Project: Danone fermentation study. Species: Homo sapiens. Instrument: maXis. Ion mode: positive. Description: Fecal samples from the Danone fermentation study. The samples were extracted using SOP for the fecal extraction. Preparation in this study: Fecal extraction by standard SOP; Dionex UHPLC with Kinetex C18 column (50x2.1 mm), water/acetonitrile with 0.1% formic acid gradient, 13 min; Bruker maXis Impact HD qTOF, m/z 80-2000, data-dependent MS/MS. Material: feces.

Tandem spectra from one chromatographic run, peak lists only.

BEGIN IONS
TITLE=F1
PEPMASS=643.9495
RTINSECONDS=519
643.9535 100
640.9161 95
641.4091 66
157.1231 65
99.0801 56
640.4182 46
87.0426 34
338.1078 28
477.3505 27
206.1393 25
248.1651 22
337.0963 22
538.8416 22
641.4682 22
641.9617 22
233.1689 21
215.1630 20
641.9337 19
597.3206 18
624.9286 16
428.2693 16
444.1957 15
640.7643 15
283.2732 15
308.9565 15
533.9658 15
415.3430 14
322.7257 14
END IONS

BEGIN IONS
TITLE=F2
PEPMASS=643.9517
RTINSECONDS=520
640.4067 100
641.4325 93
206.1406 83
157.1187 72
640.9147 72
641.4852 51
641.9766 50
339.1166 49
81.0322 48
337.1101 47
115.0739 42
446.6888 41
287.1981 39
641.9167 36
515.3931 35
175.1242 33
279.1249 33
213.1113 32
99.0755 31
641.2405 31
259.0652 30
338.1140 29
466.3620 29
617.3514 29
235.1503 28
448.3427 28
133.0861 27
233.1710 27
END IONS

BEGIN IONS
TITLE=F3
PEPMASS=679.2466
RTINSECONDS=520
365.1353 100
337.1035 50
366.1413 21
338.1090 9
677.4055 9
367.1468 3
87.0426 2
157.1223 2
677.4837 2
END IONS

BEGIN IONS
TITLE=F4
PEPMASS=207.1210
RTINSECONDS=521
207.1234 100
165.1135 84
148.0854 35
166.0967 23
124.0885 13
83.0594 9
165.0810 6
166.1263 4
80.9490 3
125.0666 3
164.1199 3
84.0537 3
167.1037 3
148.0163 3
163.1379 3
136.9660 2
150.0667 2
END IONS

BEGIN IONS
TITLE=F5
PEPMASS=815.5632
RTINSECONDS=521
815.5612 100
813.0812 20
813.5778 17
337.1067 9
99.0810 6
117.0897 6
737.4980 6
563.3637 6
389.2546 5
786.5424 5
175.1333 5
621.4114 4
805.0777 4
812.9413 4
813.8217 4
215.1487 4
291.2209 4
186.1211 4
331.2407 3
157.1198 3
811.5129 3
233.1750 3
379.7545 3
304.2168 3
603.4178 3
777.5251 3
371.2396 3
505.3557 3
END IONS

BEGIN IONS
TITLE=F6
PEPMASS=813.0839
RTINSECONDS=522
813.0828 100
371.2469 19
87.0433 17
810.4655 15
186.1306 15
117.0925 14
809.4802 13
273.1879 12
447.2885 12
809.5734 12
810.5920 11
244.1611 11
255.1558 10
505.3322 10
727.9824 10
786.5281 9
390.2514 9
331.2266 9
811.5368 9
215.1436 9
175.1328 8
619.4028 8
81.0297 8
291.2151 8
313.1965 8
809.4234 8
233.1780 7
378.9921 7
END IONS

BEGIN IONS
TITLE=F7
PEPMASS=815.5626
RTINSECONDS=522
815.5617 100
813.0882 18
813.5895 13
117.0909 7
175.1340 4
389.2518 3
505.3366 3
447.2942 3
337.1063 3
273.1922 3
805.5710 2
737.5062 2
81.0307 2
563.3646 2
233.1689 2
680.4659 2
621.4115 2
186.1195 2
215.1425 2
679.4745 2
244.1676 1
812.5549 1
429.2863 1
448.3030 1
561.3604 1
677.4534 1
795.5462 1
303.2169 1
END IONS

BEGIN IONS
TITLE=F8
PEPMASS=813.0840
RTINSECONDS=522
813.0857 100
117.0889 42
175.1344 30
186.1246 23
157.1231 19
313.1970 18
233.1688 18
809.4606 16
99.0810 16
176.1425 16
679.4629 15
87.0455 15
244.1715 15
360.2449 15
447.2910 15
563.3728 15
811.1204 15
331.2145 14
216.1469 14
273.1889 13
505.3205 13
795.5367 12
811.5335 12
389.2521 11
737.4990 11
809.5131 11
215.1471 11
810.4673 11
END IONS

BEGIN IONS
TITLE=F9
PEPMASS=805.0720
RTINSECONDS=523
117.0900 100
175.1326 44
244.1659 35
233.1737 29
81.0313 20
737.5051 19
389.2538 19
621.4226 19
215.1452 17
447.2934 17
563.3684 16
273.1890 15
505.3479 13
302.2042 13
157.1029 13
115.0740 12
803.5020 12
803.5481 11
679.4642 11
157.1236 10
407.3012 10
365.1425 9
118.0937 9
506.3337 9
487.3299 8
101.0941 7
186.1227 7
603.4072 7
END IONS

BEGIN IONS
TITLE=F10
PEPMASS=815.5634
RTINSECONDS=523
815.5620 100
813.5872 19
813.0847 19
233.1763 3
117.0917 3
679.4583 2
273.1866 2
175.1308 2
389.2507 2
447.2895 2
563.3740 2
215.1451 2
302.2062 2
805.0724 2
244.1657 2
313.2000 2
621.4118 2
804.5750 2
505.3337 1
805.5790 1
812.5829 1
812.0587 1
291.2153 1
727.4346 1
795.5584 1
331.2315 1
99.0802 1
503.3137 1
END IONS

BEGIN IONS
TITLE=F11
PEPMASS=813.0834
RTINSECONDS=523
813.0811 100
175.1321 19
810.6055 18
117.0900 17
233.1750 13
811.1051 12
273.1852 11
244.1680 11
447.2963 10
176.1332 10
737.5056 10
429.2790 10
563.3861 8
215.1554 7
389.2756 7
735.4767 6
270.7088 6
622.4247 6
302.2155 6
809.5841 6
389.2520 6
302.7065 6
679.4515 6
99.0802 6
809.5228 5
727.4761 5
795.5486 5
291.2155 5
END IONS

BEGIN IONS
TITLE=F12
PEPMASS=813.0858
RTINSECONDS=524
813.0881 100
117.0914 28
563.3801 22
447.2929 20
505.3320 17
175.1316 17
810.6083 17
389.2504 16
737.5001 14
186.1245 14
679.4611 12
811.1061 11
621.4106 11
804.5690 11
795.5423 10
302.2104 9
805.0857 9
233.1741 9
99.0814 7
302.7029 7
215.1406 6
157.1230 6
805.5819 6
244.1591 6
445.2771 6
337.0934 6
360.2465 6
619.3973 6
END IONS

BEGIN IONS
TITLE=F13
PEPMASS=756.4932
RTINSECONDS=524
756.4932 100
754.5145 28
754.0186 24
87.0442 19
337.1032 10
733.4864 8
229.1391 4
258.1665 4
203.1273 4
200.1224 4
734.4912 3
287.1828 3
753.0436 3
117.0937 2
445.2409 2
704.4578 2
399.2375 2
157.1242 2
115.0714 2
341.1906 2
753.5726 2
754.8704 2
475.2852 2
752.5269 2
733.9895 2
261.1670 2
81.0270 2
338.1301 2
END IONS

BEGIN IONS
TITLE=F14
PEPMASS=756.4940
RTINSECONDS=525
756.4943 100
754.5158 41
754.0178 34
337.1060 11
87.0443 10
733.4913 5
200.1204 5
203.1256 4
88.0475 4
733.9934 3
229.1419 3
117.0902 3
258.1641 2
101.0952 2
753.0637 2
359.2071 2
233.1854 2
145.0828 2
261.1660 2
81.0333 2
734.5071 2
341.1905 2
681.9721 2
533.3322 2
753.4890 2
319.2107 2
338.1025 1
190.9063 1
END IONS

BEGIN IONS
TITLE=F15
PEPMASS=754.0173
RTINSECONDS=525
754.0192 100
87.0431 41
337.1032 33
734.0007 24
733.4858 23
751.5211 16
203.1302 11
117.0918 10
81.0302 9
101.0970 8
751.9654 8
261.1672 7
417.2473 7
325.2156 7
751.6469 6
316.2126 6
338.1030 6
750.5084 6
200.1243 6
261.1128 5
475.2950 5
125.0083 5
652.3182 5
752.4797 5
752.0463 5
457.2557 5
487.3130 5
441.2948 5
END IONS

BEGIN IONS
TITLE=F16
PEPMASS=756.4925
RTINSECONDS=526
756.4948 100
754.0179 40
754.5209 30
87.0448 20
337.1058 12
733.4897 6
200.1212 4
81.0307 3
258.1632 3
733.9972 3
229.1422 3
203.1244 2
752.5637 2
338.1081 2
753.5364 2
287.1801 2
445.2358 2
175.1350 2
99.0824 2
754.4208 2
117.0923 1
365.1328 1
753.2147 1
754.2568 1
533.3315 1
704.4732 1
145.0887 1
273.1838 1
END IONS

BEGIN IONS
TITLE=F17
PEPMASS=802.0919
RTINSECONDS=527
117.0904 100
175.1329 71
244.1673 69
302.2099 59
215.1480 49
447.2938 49
273.1875 47
186.1237 46
389.2539 45
563.3764 42
621.4163 38
505.3369 34
99.0808 34
795.5443 33
233.1749 31
115.0745 27
737.5007 26
101.0952 25
800.5547 22
679.4559 20
331.2159 20
87.0450 20
157.1185 19
313.1960 13
302.7117 13
506.3422 13
448.3032 13
445.2759 13
END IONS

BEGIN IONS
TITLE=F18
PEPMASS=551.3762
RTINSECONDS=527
551.3718 100
273.1879 9
175.1322 8
282.2841 8
186.1252 6
193.7709 6
248.1564 6
549.4090 6
267.8548 5
337.0984 5
215.1430 5
80.9469 5
213.7863 5
465.2069 5
298.3403 5
255.1604 5
530.3573 5
299.2913 4
445.2820 4
493.3646 4
548.3751 4
117.0903 4
302.2121 4
532.9642 4
END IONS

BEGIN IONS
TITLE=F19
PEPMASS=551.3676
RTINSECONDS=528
551.3708 100
117.0899 13
549.4321 7
298.3460 6
273.1842 6
282.2844 5
186.1234 5
505.3362 5
247.8315 5
244.1683 5
87.0443 5
299.3041 5
328.6870 4
390.2544 4
296.2584 4
320.1762 4
81.0323 4
299.3492 4
516.9896 4
527.6479 4
389.2357 4
295.2695 4
267.1864 3
367.1263 3
175.1354 3
110.0100 3
319.3110 3
549.3835 3
END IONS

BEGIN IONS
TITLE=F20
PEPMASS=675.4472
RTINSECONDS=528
365.1364 100
337.1049 71
675.4517 65
672.9753 19
673.4775 18
366.1360 14
206.1371 8
87.0446 7
215.1595 6
117.0900 6
672.4244 5
157.1232 5
631.3993 5
177.1176 5
99.0801 5
652.4578 5
264.1829 5
337.0486 5
338.1160 5
357.2771 4
81.0298 4
364.3679 3
300.2615 3
672.5110 3
235.1674 3
505.3415 3
200.0779 3
359.2284 3
END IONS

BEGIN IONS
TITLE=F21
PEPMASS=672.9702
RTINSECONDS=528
672.9724 100
669.9341 92
670.4475 84
670.9572 68
117.0929 57
669.4211 48
652.9398 32
322.2239 29
247.1689 27
671.4592 26
531.3127 23
293.2122 21
299.2615 21
177.1174 21
358.2863 19
206.1506 19
215.1622 19
671.4194 19
237.1425 17
273.1665 17
365.1187 17
357.3118 16
233.1800 15
337.2320 15
164.1596 15
252.2659 15
413.2984 15
124.0806 14
END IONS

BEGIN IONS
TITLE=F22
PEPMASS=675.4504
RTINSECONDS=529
365.1372 100
675.4512 56
337.1041 44
366.1398 13
673.4605 13
672.9777 13
357.2764 7
338.1086 6
235.1623 6
673.0361 5
157.1241 4
206.1386 4
672.4516 3
233.1734 3
286.2256 3
215.1580 3
299.2635 3
337.0254 3
652.9498 3
87.0442 3
637.7368 3
414.3011 3
231.1552 2
585.3890 2
99.0803 2
217.1284 2
363.9891 2
660.9646 2
END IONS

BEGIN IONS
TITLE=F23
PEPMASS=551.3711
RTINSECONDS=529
551.3733 100
186.1222 10
81.0308 10
215.1447 8
99.0810 8
389.2544 7
233.0750 7
298.3514 7
533.4513 6
267.1668 6
549.4051 5
99.0431 5
464.8759 5
343.8956 4
351.2281 4
494.2721 4
115.0744 4
374.3816 4
532.3215 4
549.3820 4
123.0398 4
273.1780 4
273.2008 4
505.3421 4
END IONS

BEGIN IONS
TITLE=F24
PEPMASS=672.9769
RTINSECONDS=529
670.4639 100
672.9670 92
670.9530 77
669.9235 64
157.1219 57
669.4293 44
357.2761 35
99.0798 34
337.1025 30
671.4670 29
671.0150 28
264.1712 28
81.0270 25
190.9011 24
670.6641 24
631.3931 23
233.1750 21
299.1558 20
566.3835 20
600.7095 19
329.1366 19
519.4023 18
669.4967 18
531.3388 17
175.1029 17
365.1393 17
137.1385 16
261.8089 16
END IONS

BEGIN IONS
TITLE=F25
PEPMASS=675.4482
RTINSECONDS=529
365.1363 100
675.4433 47
337.1033 37
672.9665 18
366.1396 13
673.4600 13
99.0810 11
87.0438 9
157.1204 7
673.5186 6
631.4034 5
652.4413 5
233.1803 4
273.2046 4
196.1213 4
299.2550 3
123.0604 3
264.1839 3
365.0856 3
117.0897 3
671.9909 3
207.1757 3
322.7374 3
364.7623 3
448.2326 3
338.1073 3
527.3490 3
672.4683 2
END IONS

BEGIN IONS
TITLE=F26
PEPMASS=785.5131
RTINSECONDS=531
785.5153 100
783.0366 38
783.5408 26
87.0434 22
117.0918 6
99.0797 6
273.1995 5
81.0311 5
781.5714 5
782.5295 5
763.0060 5
203.1312 5
233.1745 5
763.5179 4
200.1225 4
200.1011 4
733.4854 4
762.5198 4
783.4689 4
229.1454 4
445.2193 3
287.1855 3
204.1599 3
417.2496 3
700.4808 3
519.3610 3
591.3729 3
782.4628 3
END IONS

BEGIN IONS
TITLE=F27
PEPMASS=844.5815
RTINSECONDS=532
844.5771 100
842.6047 23
365.1321 13
842.1073 12
841.2367 7
841.5693 5
117.0927 5
87.0434 5
233.1748 4
679.4584 4
366.1401 4
795.5424 4
842.2540 4
840.5881 3
337.0970 3
621.4134 3
842.6696 3
796.5216 3
505.3455 3
840.8791 3
841.3896 3
603.4078 3
840.9187 2
329.2422 2
841.0815 2
756.9987 2
805.5352 2
734.8223 2
END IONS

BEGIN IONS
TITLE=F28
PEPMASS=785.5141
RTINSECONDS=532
785.5144 100
783.0411 45
783.5393 41
87.0434 19
287.1836 6
258.1624 5
200.1216 5
203.1311 5
763.0021 4
175.1280 4
781.5555 4
591.3684 4
229.1381 3
233.1725 3
445.2231 3
783.6259 3
475.2893 3
261.1662 3
273.1905 3
117.0933 3
762.5255 2
319.2143 2
360.2484 2
782.5187 2
457.2786 2
515.3111 2
783.8770 2
533.3343 2
END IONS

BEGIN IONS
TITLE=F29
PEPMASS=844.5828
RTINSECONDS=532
844.5829 100
842.6111 20
842.0997 17
841.5616 9
337.1055 8
841.0962 6
175.1337 5
365.1357 4
841.2548 4
366.1392 3
447.2912 3
840.8891 3
621.4135 3
842.2530 3
841.8950 3
115.0765 3
503.3254 3
81.0306 3
117.0919 3
679.4160 3
505.8601 3
319.2130 3
679.4625 3
833.5924 2
157.1224 2
158.1246 2
841.2113 2
841.3159 2
END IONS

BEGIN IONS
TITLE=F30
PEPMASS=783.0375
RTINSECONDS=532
783.0400 100
87.0429 68
780.5493 30
762.5095 22
763.0118 20
261.1683 16
781.0573 16
203.1308 14
765.5170 13
780.0353 11
733.9871 11
779.5344 11
763.5193 9
359.2080 8
779.0314 8
262.2039 8
215.1476 8
117.0924 7
417.2456 7
337.1121 7
287.6891 7
704.4741 7
466.5241 6
781.4784 6
175.1347 6
365.1308 6
531.3583 6
619.3979 6
END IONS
